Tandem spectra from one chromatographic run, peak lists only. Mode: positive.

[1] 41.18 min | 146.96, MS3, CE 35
m/z (Th) | norm. int.
---: | ---:
118.875 | 999

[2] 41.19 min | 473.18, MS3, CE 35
m/z (Th) | norm. int.
---: | ---:
311.219 | 999
381.155 | 989
455.207 | 879
360.279 | 874
209.216 | 779
329.247 | 639
283.283 | 615
357.454 | 498
437.295 | 343
429.424 | 188
227.295 | 150

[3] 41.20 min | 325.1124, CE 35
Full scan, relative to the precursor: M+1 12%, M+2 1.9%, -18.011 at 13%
m/z (Th) | norm. int.
---: | ---:
288.958 | 999
268.123 | 959
269.244 | 433
288.263 | 248
271.066 | 220
307.066 | 195
258.905 | 180
162.837 | 121
252.933 | 75
144.917 | 51
279.148 | 41
247.069 | 35
265.122 | 34
286.330 | 32

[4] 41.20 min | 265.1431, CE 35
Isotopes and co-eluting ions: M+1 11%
m/z (Th) | norm. int.
---: | ---:
246.978 | 999
203.078 | 96
229.066 | 80
175.165 | 79
234.947 | 77
216.974 | 65
201.000 | 34
219.071 | 33
192.975 | 33
211.131 | 33

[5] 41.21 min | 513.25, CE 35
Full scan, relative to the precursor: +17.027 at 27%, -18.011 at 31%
m/z (Th) | norm. int.
---: | ---:
495.068 | 999
485.950 | 561
483.313 | 288
504.716 | 266
371.152 | 258
451.353 | 205
482.165 | 198
395.332 | 181
408.290 | 179
469.446 | 154
452.022 | 145
350.656 | 140
349.345 | 132
367.380 | 132

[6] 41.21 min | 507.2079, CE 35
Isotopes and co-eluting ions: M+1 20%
m/z (Th) | norm. int.
---: | ---:
344.976 | 999
489.133 | 865
470.801 | 417
488.205 | 345
327.252 | 319
422.311 | 154
299.022 | 124
309.225 | 118
291.095 | 99
428.239 | 96
443.340 | 87
423.272 | 84
182.939 | 82
357.217 | 81

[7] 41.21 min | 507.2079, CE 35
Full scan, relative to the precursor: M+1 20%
m/z (Th) | norm. int.
---: | ---:
491.043 | 999
347.095 | 303
455.325 | 189
473.186 | 124
410.470 | 115
346.325 | 113
399.301 | 64
498.204 | 62
435.338 | 56
492.275 | 55
235.150 | 52
500.710 | 40
329.143 | 30

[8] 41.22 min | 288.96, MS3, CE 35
m/z (Th) | norm. int.
---: | ---:
271.172 | 999
165.287 | 210
207.339 | 195
135.081 | 195

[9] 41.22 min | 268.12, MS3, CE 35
m/z (Th) | norm. int.
---: | ---:
212.207 | 999
252.133 | 113

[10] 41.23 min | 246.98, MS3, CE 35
m/z (Th) | norm. int.
---: | ---:
229.232 | 999
157.065 | 668
187.246 | 457
217.143 | 427
201.125 | 291
203.014 | 246
173.088 | 135
205.068 | 110
199.139 | 108
175.152 | 99
165.022 | 84
150.995 | 83
211.052 | 82
219.168 | 82

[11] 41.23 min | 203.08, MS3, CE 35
m/z (Th) | norm. int.
---: | ---:
175.073 | 999
173.119 | 570
161.187 | 370
120.840 | 294
185.040 | 261
104.915 | 205
156.981 | 164
149.151 | 150
147.070 | 130
95.026 | 97
145.015 | 71
119.729 | 52
133.253 | 43

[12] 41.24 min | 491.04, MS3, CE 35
m/z (Th) | norm. int.
---: | ---:
329.274 | 999
311.110 | 901
472.916 | 874
455.269 | 507
360.122 | 464
185.084 | 444
473.636 | 444
404.121 | 360
453.054 | 248
400.436 | 175
339.050 | 155

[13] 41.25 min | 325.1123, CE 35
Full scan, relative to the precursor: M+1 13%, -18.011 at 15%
m/z (Th) | norm. int.
---: | ---:
288.979 | 999
269.239 | 453
268.166 | 360
307.126 | 209
271.046 | 206
247.166 | 91
253.096 | 64
144.847 | 51
258.945 | 51
127.023 | 49
309.301 | 31

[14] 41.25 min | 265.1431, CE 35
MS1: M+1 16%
m/z (Th) | norm. int.
---: | ---:
246.981 | 999
203.048 | 92
229.156 | 78
217.000 | 65
235.153 | 61
175.120 | 52
201.056 | 40
187.184 | 39
193.014 | 31

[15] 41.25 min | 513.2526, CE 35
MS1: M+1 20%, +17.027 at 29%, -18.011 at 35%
m/z (Th) | norm. int.
---: | ---:
495.288 | 999
306.027 | 319
263.083 | 207
467.514 | 168
478.203 | 163
205.015 | 146
336.273 | 142
493.120 | 141
459.411 | 139
453.411 | 131
213.098 | 100
398.401 | 98
496.364 | 92
471.267 | 89

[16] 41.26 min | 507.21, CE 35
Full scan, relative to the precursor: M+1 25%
m/z (Th) | norm. int.
---: | ---:
345.156 | 999
489.274 | 789
327.130 | 724
471.081 | 511
309.086 | 312
487.047 | 300
488.460 | 209
183.186 | 182
422.398 | 144
291.062 | 130
324.236 | 130
423.492 | 125
475.037 | 116
479.191 | 115

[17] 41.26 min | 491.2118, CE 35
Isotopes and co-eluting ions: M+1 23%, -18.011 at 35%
m/z (Th) | norm. int.
---: | ---:
473.224 | 999
311.190 | 599
329.080 | 544
455.174 | 363
347.196 | 289
293.168 | 137
472.268 | 106
401.399 | 84
437.070 | 56
442.414 | 52
410.270 | 50
211.248 | 47
482.366 | 43
374.317 | 42

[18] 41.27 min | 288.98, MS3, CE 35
m/z (Th) | norm. int.
---: | ---:
253.236 | 999
271.125 | 716
181.055 | 712
197.116 | 457
80.670 | 443
217.273 | 392
260.219 | 390
243.388 | 276
259.235 | 243
145.159 | 210
126.993 | 177

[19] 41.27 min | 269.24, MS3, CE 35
m/z (Th) | norm. int.
---: | ---:
213.046 | 999
212.169 | 425

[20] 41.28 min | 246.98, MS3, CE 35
m/z (Th) | norm. int.
---: | ---:
229.086 | 999
217.161 | 763
203.005 | 639
157.042 | 567
187.090 | 340
201.082 | 305
218.989 | 299
205.134 | 277
165.190 | 224
159.103 | 149
145.133 | 139
211.186 | 126
173.246 | 110
161.095 | 98

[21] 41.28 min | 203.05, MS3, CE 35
m/z (Th) | norm. int.
---: | ---:
175.048 | 999
173.112 | 523
185.029 | 522
158.952 | 370
157.133 | 298
105.000 | 246
121.017 | 233
161.158 | 146
147.108 | 70
145.090 | 54
66.891 | 48

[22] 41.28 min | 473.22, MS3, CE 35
m/z (Th) | norm. int.
---: | ---:
455.381 | 999
437.331 | 637
395.072 | 145
328.911 | 120
311.463 | 75
394.426 | 72
291.305 | 69
285.140 | 67
167.072 | 63
383.345 | 60
456.160 | 48
411.399 | 44
316.969 | 32

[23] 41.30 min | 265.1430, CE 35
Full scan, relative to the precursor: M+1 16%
m/z (Th) | norm. int.
---: | ---:
247.008 | 999
216.994 | 91
229.189 | 81
203.083 | 73
175.123 | 66
235.068 | 66
187.109 | 36
193.132 | 30

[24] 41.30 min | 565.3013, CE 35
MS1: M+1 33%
m/z (Th) | norm. int.
---: | ---:
547.485 | 999
546.724 | 777
529.465 | 323
475.190 | 251
556.859 | 218
486.932 | 204
505.347 | 200
387.222 | 188
548.508 | 183
355.144 | 178
439.055 | 173
528.760 | 145
517.234 | 133
511.056 | 121

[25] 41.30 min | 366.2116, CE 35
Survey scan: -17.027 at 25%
m/z (Th) | norm. int.
---: | ---:
186.967 | 999
204.168 | 279
347.759 | 229
200.828 | 137
276.043 | 125
356.991 | 121
320.173 | 104
337.922 | 101
285.846 | 72
330.943 | 60
330.197 | 54
317.783 | 54
275.134 | 45
238.109 | 40

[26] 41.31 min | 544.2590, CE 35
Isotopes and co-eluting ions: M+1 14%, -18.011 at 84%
m/z (Th) | norm. int.
---: | ---:
509.222 | 999
491.158 | 906
525.984 | 449
526.644 | 406
508.469 | 153
535.622 | 89
453.899 | 86
365.292 | 74
185.239 | 63
502.409 | 61
534.772 | 61
455.195 | 57
394.116 | 48
500.132 | 46

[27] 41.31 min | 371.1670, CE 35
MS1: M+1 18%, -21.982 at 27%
m/z (Th) | norm. int.
---: | ---:
209.168 | 999
353.240 | 597
311.377 | 301
281.310 | 251
272.220 | 155
325.203 | 141
291.201 | 135
191.140 | 127
354.238 | 117
241.980 | 98
185.114 | 97
297.073 | 74
222.284 | 64
245.113 | 62

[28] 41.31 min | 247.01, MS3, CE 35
m/z (Th) | norm. int.
---: | ---:
229.160 | 999
217.138 | 653
203.053 | 507
187.163 | 442
201.112 | 363
157.072 | 300
165.138 | 268
151.096 | 109
159.207 | 102
189.238 | 98
135.167 | 86
171.071 | 77
219.035 | 74
211.247 | 72

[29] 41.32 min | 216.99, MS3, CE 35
m/z (Th) | norm. int.
---: | ---:
199.207 | 999
135.045 | 827
189.145 | 672
123.067 | 350
175.163 | 265
160.932 | 218
170.952 | 180
145.191 | 74
149.217 | 73
66.988 | 53
202.143 | 31

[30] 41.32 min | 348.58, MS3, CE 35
m/z (Th) | norm. int.
---: | ---:
208.208 | 999
330.945 | 512
330.255 | 419
260.429 | 287
320.130 | 228
238.442 | 223
227.288 | 212
246.355 | 181
224.358 | 108
180.292 | 102
193.949 | 86
222.426 | 53

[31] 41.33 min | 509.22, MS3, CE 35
m/z (Th) | norm. int.
---: | ---:
491.337 | 999
454.808 | 686
490.232 | 408
310.976 | 317
319.692 | 287

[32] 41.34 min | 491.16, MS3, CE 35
m/z (Th) | norm. int.
---: | ---:
311.121 | 999
455.236 | 603
446.730 | 353

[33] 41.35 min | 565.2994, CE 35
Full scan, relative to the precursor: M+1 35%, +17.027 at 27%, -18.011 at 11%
m/z (Th) | norm. int.
---: | ---:
547.127 | 999
547.835 | 409
553.282 | 309
379.163 | 301
342.310 | 256
517.318 | 182
433.382 | 157
435.736 | 137
385.318 | 131
302.251 | 129
548.586 | 119
504.876 | 104
556.115 | 102
484.065 | 84

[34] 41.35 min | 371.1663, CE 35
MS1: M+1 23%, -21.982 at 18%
m/z (Th) | norm. int.
---: | ---:
209.093 | 999
281.223 | 597
353.222 | 544
354.286 | 114
128.851 | 110
352.246 | 106
267.123 | 103
185.020 | 93
218.271 | 77
315.071 | 66
290.715 | 57
259.120 | 55
334.785 | 53
361.752 | 52

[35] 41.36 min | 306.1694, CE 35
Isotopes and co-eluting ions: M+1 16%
m/z (Th) | norm. int.
---: | ---:
288.212 | 999
192.113 | 509
218.124 | 309
258.164 | 165
193.051 | 79
206.974 | 61
232.047 | 57
234.181 | 56
230.830 | 55
155.046 | 52
251.834 | 47
259.067 | 41
97.064 | 33
174.164 | 31

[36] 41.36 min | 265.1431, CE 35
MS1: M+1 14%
m/z (Th) | norm. int.
---: | ---:
248.054 | 999
230.055 | 101
218.106 | 88
204.111 | 84
202.237 | 72
176.089 | 71
236.090 | 49
158.022 | 42
188.098 | 31

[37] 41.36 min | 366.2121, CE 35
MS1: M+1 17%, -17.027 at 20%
m/z (Th) | norm. int.
---: | ---:
348.288 | 999
186.947 | 835
349.019 | 504
204.074 | 203
330.811 | 151
313.282 | 111
201.065 | 104
356.865 | 99
169.093 | 68
248.223 | 67
188.951 | 51
243.168 | 47
197.931 | 46
234.240 | 41

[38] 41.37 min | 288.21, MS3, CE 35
m/z (Th) | norm. int.
---: | ---:
260.290 | 999
258.167 | 967
242.453 | 439
270.201 | 202
179.987 | 161

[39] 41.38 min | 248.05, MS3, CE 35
m/z (Th) | norm. int.
---: | ---:
230.156 | 999
158.059 | 859
218.225 | 804
206.002 | 581
220.169 | 567
165.945 | 527
204.074 | 496
188.227 | 425
202.378 | 308
212.175 | 287
121.864 | 257
143.841 | 238
119.945 | 213
159.180 | 212

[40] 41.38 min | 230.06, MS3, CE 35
m/z (Th) | norm. int.
---: | ---:
202.261 | 999
212.156 | 927
184.174 | 903
152.280 | 565
189.131 | 401
172.971 | 278
174.107 | 227
160.263 | 199
168.105 | 198
201.447 | 198
186.503 | 170
188.092 | 170

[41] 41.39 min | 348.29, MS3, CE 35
m/z (Th) | norm. int.
---: | ---:
330.188 | 999
272.168 | 835
306.527 | 774
302.107 | 567
208.120 | 543
238.281 | 517
193.624 | 347
163.126 | 327
239.116 | 286
271.237 | 283
116.100 | 127

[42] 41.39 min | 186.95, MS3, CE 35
m/z (Th) | norm. int.
---: | ---:
169.279 | 999

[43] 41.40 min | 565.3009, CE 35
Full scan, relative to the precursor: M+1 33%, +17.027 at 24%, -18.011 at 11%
m/z (Th) | norm. int.
---: | ---:
432.931 | 999
306.033 | 645
547.116 | 609
529.025 | 579
455.388 | 490
402.979 | 451
342.983 | 450
511.670 | 370
313.355 | 200
235.974 | 200
428.332 | 181
481.415 | 161
555.817 | 145
372.928 | 142

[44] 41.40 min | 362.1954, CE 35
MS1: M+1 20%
m/z (Th) | norm. int.
---: | ---:
344.190 | 999
252.242 | 891
298.337 | 237
300.277 | 200
316.194 | 195
210.152 | 161
326.212 | 147
306.267 | 135
206.102 | 94
234.197 | 76
280.143 | 70
229.221 | 66
115.958 | 61
247.198 | 49

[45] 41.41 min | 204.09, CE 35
m/z (Th) | norm. int.
---: | ---:
167.953 | 999
113.965 | 649
186.008 | 415
137.991 | 334
126.015 | 238
156.024 | 234
96.007 | 157
143.946 | 109
149.996 | 100
162.109 | 41
144.928 | 38
97.025 | 34
126.991 | 31

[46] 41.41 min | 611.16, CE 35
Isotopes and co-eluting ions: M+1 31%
m/z (Th) | norm. int.
---: | ---:
303.172 | 999
574.517 | 376
593.461 | 257
465.152 | 179
448.980 | 173
394.315 | 127
592.227 | 125
431.223 | 111
515.033 | 102
529.997 | 87
588.270 | 79
507.081 | 72
594.310 | 70
358.243 | 53

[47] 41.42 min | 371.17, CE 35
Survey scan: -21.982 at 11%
m/z (Th) | norm. int.
---: | ---:
209.115 | 999
353.146 | 385
348.778 | 92
289.063 | 80
294.157 | 75
335.047 | 75
293.330 | 54

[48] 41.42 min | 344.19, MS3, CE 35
m/z (Th) | norm. int.
---: | ---:
326.216 | 999
298.339 | 613
300.081 | 257
316.391 | 250
280.320 | 143
314.052 | 123
202.171 | 86
222.066 | 85
220.407 | 84
229.236 | 76
161.216 | 75
338.363 | 62
173.321 | 58
308.966 | 40

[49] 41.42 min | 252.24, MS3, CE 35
m/z (Th) | norm. int.
---: | ---:
188.165 | 999
234.276 | 756
206.106 | 597
115.967 | 436
208.220 | 343
137.151 | 166
210.113 | 128
196.320 | 81
173.084 | 79
191.145 | 74
133.155 | 65
164.044 | 48
83.021 | 45
134.955 | 42

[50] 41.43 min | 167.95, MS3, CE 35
m/z (Th) | norm. int.
---: | ---:
109.902 | 999
125.937 | 829
150.073 | 701
137.979 | 321
126.911 | 116
107.997 | 35
122.089 | 33
98.897 | 32

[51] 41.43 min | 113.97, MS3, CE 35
m/z (Th) | norm. int.
---: | ---:
95.854 | 999

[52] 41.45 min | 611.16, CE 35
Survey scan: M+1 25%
m/z (Th) | norm. int.
---: | ---:
303.124 | 999
581.518 | 78
395.077 | 72
574.072 | 65
384.830 | 63
540.721 | 62
467.206 | 58
573.186 | 57
562.415 | 55
483.115 | 45
438.967 | 40
593.373 | 37
327.181 | 35

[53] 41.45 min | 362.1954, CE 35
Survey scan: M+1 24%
m/z (Th) | norm. int.
---: | ---:
344.229 | 999
252.167 | 811
210.104 | 212
298.234 | 206
300.305 | 157
306.281 | 133
234.240 | 123
326.280 | 115
316.180 | 102
208.175 | 78
318.347 | 76
115.952 | 67
263.134 | 58
334.379 | 56

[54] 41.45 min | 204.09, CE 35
m/z (Th) | norm. int.
---: | ---:
167.954 | 999
113.919 | 541
137.984 | 316
186.003 | 306
156.071 | 223
95.904 | 184
125.993 | 181
144.012 | 100
150.006 | 53

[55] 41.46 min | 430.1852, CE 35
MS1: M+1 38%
m/z (Th) | norm. int.
---: | ---:
326.244 | 999

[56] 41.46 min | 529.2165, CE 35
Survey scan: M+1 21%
m/z (Th) | norm. int.
---: | ---:
512.269 | 999
485.276 | 279
367.157 | 265
511.189 | 237
409.216 | 80
493.288 | 43
456.399 | 43
448.014 | 39
292.178 | 33
445.367 | 33

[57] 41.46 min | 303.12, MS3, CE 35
m/z (Th) | norm. int.
---: | ---:
285.171 | 999
110.741 | 579
274.140 | 444
229.182 | 440
137.096 | 418
219.103 | 394
152.944 | 379
257.330 | 274
164.928 | 251
213.336 | 177

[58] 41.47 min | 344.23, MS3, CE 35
m/z (Th) | norm. int.
---: | ---:
298.284 | 999
326.332 | 925
300.331 | 856
308.285 | 211
316.532 | 210
250.221 | 194
302.348 | 184
231.116 | 136
229.316 | 101
193.257 | 99
214.299 | 95
257.163 | 69
212.429 | 67
280.153 | 65

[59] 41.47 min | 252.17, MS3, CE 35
m/z (Th) | norm. int.
---: | ---:
188.211 | 999
206.188 | 994
115.957 | 946
234.105 | 563
208.246 | 553
190.078 | 89
124.133 | 57
237.441 | 56
162.924 | 48
173.170 | 43
135.307 | 40
93.247 | 39
153.206 | 39

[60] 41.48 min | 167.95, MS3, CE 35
m/z (Th) | norm. int.
---: | ---:
110.015 | 999
150.028 | 527
125.967 | 440
126.969 | 80
121.868 | 78
123.827 | 55
140.087 | 48
138.129 | 36
95.991 | 34

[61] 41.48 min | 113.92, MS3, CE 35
m/z (Th) | norm. int.
---: | ---:
95.894 | 999
83.371 | 65

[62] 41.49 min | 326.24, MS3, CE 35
m/z (Th) | norm. int.
---: | ---:
308.119 | 999
282.261 | 645
280.286 | 63

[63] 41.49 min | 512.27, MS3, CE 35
m/z (Th) | norm. int.
---: | ---:
494.315 | 999
362.323 | 382
370.093 | 365
290.159 | 295
225.994 | 212
468.456 | 204
344.175 | 150
422.030 | 130
466.222 | 112
201.806 | 79
238.158 | 66
378.225 | 57
404.131 | 54
342.060 | 50

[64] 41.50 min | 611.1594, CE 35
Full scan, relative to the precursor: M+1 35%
m/z (Th) | norm. int.
---: | ---:
303.118 | 999
465.082 | 403
592.411 | 239
449.064 | 174
593.503 | 117
574.488 | 67
347.161 | 49
384.387 | 43
287.239 | 40
497.121 | 37
556.290 | 31

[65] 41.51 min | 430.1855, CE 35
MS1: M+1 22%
m/z (Th) | norm. int.
---: | ---:
326.154 | 999
412.269 | 31

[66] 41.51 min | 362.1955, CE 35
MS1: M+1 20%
m/z (Th) | norm. int.
---: | ---:
344.265 | 999
252.118 | 953
316.261 | 175
210.101 | 171
298.219 | 159
326.214 | 139
300.269 | 131
306.167 | 76
234.082 | 74
334.251 | 57
206.169 | 53
318.242 | 52
229.102 | 48
208.185 | 47

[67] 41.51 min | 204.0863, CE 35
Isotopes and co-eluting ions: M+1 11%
m/z (Th) | norm. int.
---: | ---:
167.893 | 999
113.980 | 612
186.066 | 362
137.879 | 244
155.980 | 196
125.933 | 191
95.902 | 128
150.046 | 113
143.958 | 92
144.960 | 35

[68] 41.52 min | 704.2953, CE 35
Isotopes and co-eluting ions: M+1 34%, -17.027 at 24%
m/z (Th) | norm. int.
---: | ---:
686.398 | 999
571.329 | 532
685.561 | 419
668.371 | 368
524.336 | 358
584.531 | 276
542.446 | 274
450.174 | 265
667.262 | 259
523.377 | 248
552.433 | 248
498.447 | 233
600.054 | 224
506.910 | 217

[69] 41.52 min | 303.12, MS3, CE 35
m/z (Th) | norm. int.
---: | ---:
257.251 | 999
164.967 | 493
229.109 | 313
285.041 | 195
275.190 | 116
110.952 | 82
247.206 | 58

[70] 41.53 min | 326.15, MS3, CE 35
m/z (Th) | norm. int.
---: | ---:
308.078 | 999
282.261 | 643
280.109 | 94

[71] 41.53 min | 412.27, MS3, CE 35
m/z (Th) | norm. int.
---: | ---:
286.107 | 999
394.373 | 916
338.332 | 483
352.234 | 481
308.266 | 450
370.131 | 248
395.415 | 148
350.428 | 137
230.079 | 120
310.076 | 89
318.047 | 79
332.283 | 73
324.272 | 73
192.282 | 70

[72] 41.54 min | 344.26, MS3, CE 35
m/z (Th) | norm. int.
---: | ---:
326.308 | 999
298.342 | 831
300.300 | 351
316.301 | 193
229.282 | 183
222.180 | 137
284.203 | 129
250.206 | 125
231.222 | 110
234.038 | 91
206.245 | 89
302.275 | 88
280.175 | 82
187.115 | 72

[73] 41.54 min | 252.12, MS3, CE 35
m/z (Th) | norm. int.
---: | ---:
115.882 | 999
206.228 | 871
188.146 | 651
234.041 | 535
208.217 | 459
192.261 | 147
194.649 | 109
99.935 | 97
109.154 | 92
210.258 | 79
190.864 | 71
190.223 | 68
136.908 | 65
107.066 | 54

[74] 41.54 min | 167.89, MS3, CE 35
m/z (Th) | norm. int.
---: | ---:
110.007 | 999
126.030 | 867
150.007 | 468
137.917 | 190
121.967 | 123
124.047 | 109
126.984 | 89
111.937 | 59
94.247 | 52
68.857 | 41

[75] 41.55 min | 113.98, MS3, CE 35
m/z (Th) | norm. int.
---: | ---:
96.020 | 999

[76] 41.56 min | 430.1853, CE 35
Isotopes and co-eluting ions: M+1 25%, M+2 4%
m/z (Th) | norm. int.
---: | ---:
326.157 | 999
412.334 | 36

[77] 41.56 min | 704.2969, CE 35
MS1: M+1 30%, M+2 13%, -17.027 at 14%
m/z (Th) | norm. int.
---: | ---:
686.316 | 999
608.092 | 855
362.112 | 625
621.265 | 397
534.475 | 387
667.218 | 362
338.130 | 177
687.126 | 131
644.603 | 93
510.216 | 93
301.271 | 84

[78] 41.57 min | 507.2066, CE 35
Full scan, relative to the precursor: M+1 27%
m/z (Th) | norm. int.
---: | ---:
490.223 | 999
310.237 | 835
489.297 | 508
346.243 | 447
345.156 | 433
309.309 | 407
328.233 | 217
263.164 | 165
471.408 | 154
430.428 | 141
326.776 | 121
366.899 | 106
398.890 | 94
464.387 | 91

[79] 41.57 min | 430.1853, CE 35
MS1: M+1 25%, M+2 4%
m/z (Th) | norm. int.
---: | ---:
326.165 | 999
327.262 | 578
413.259 | 52

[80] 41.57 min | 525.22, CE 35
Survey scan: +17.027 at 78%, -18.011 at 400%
m/z (Th) | norm. int.
---: | ---:
507.159 | 999
372.346 | 176
495.295 | 151
508.413 | 146
471.206 | 114
492.999 | 85
392.216 | 66
381.365 | 56
193.047 | 48
333.357 | 38
345.175 | 35
481.018 | 33
199.041 | 33

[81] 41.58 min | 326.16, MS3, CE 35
m/z (Th) | norm. int.
---: | ---:
308.140 | 999
282.184 | 576
280.257 | 108

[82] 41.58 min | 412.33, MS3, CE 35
m/z (Th) | norm. int.
---: | ---:
286.176 | 999
352.289 | 340
338.320 | 326
394.414 | 235
376.140 | 216
308.053 | 145
393.782 | 130
368.198 | 112
230.065 | 92
268.209 | 82
187.703 | 77
334.057 | 74
320.129 | 53
205.049 | 46

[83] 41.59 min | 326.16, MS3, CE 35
m/z (Th) | norm. int.
---: | ---:
308.203 | 999
282.244 | 579
280.292 | 125
309.290 | 32

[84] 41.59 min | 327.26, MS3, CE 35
m/z (Th) | norm. int.
---: | ---:
309.198 | 999
283.131 | 588
281.274 | 96

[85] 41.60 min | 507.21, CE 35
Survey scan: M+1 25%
m/z (Th) | norm. int.
---: | ---:
309.204 | 999
345.210 | 789
488.925 | 442
327.042 | 203
416.897 | 134
290.891 | 127
200.946 | 96
288.257 | 75
471.060 | 62
489.667 | 55
477.846 | 43
235.124 | 37
279.123 | 33

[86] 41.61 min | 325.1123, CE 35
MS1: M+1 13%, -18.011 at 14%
m/z (Th) | norm. int.
---: | ---:
288.963 | 999
268.193 | 629
269.233 | 470
307.186 | 310
270.946 | 281
162.894 | 133
144.859 | 90
253.084 | 86
288.145 | 76
126.872 | 49
246.932 | 44
223.099 | 39

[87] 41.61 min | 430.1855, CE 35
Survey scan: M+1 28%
m/z (Th) | norm. int.
---: | ---:
327.237 | 999
326.161 | 717
413.175 | 92

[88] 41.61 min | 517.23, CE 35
m/z (Th) | norm. int.
---: | ---:
355.232 | 999
365.208 | 312
356.223 | 79
203.104 | 38

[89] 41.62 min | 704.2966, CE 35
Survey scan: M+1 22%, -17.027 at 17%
m/z (Th) | norm. int.
---: | ---:
685.950 | 999
667.892 | 843
684.444 | 813
686.645 | 720
649.896 | 680
542.330 | 606
696.105 | 395
484.389 | 336
638.660 | 294
582.380 | 261
613.765 | 224
668.501 | 218
584.227 | 209
650.629 | 202

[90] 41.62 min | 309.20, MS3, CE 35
m/z (Th) | norm. int.
---: | ---:
291.143 | 999
233.250 | 758
165.062 | 255
137.063 | 246
215.228 | 192
216.978 | 189
245.244 | 181
154.949 | 175
135.099 | 161
255.310 | 157
185.137 | 150
182.907 | 91
111.159 | 75
187.214 | 73

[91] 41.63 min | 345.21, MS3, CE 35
m/z (Th) | norm. int.
---: | ---:
183.018 | 999
165.005 | 396
200.887 | 315
127.019 | 223
278.040 | 182
278.977 | 164
327.294 | 150
328.272 | 78

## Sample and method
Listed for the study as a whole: food metagenome, blank sample
Acquired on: LTQ-FT (Thermo Fisher Scientific)
Sample: organism: food metagenome; food: Honey
Data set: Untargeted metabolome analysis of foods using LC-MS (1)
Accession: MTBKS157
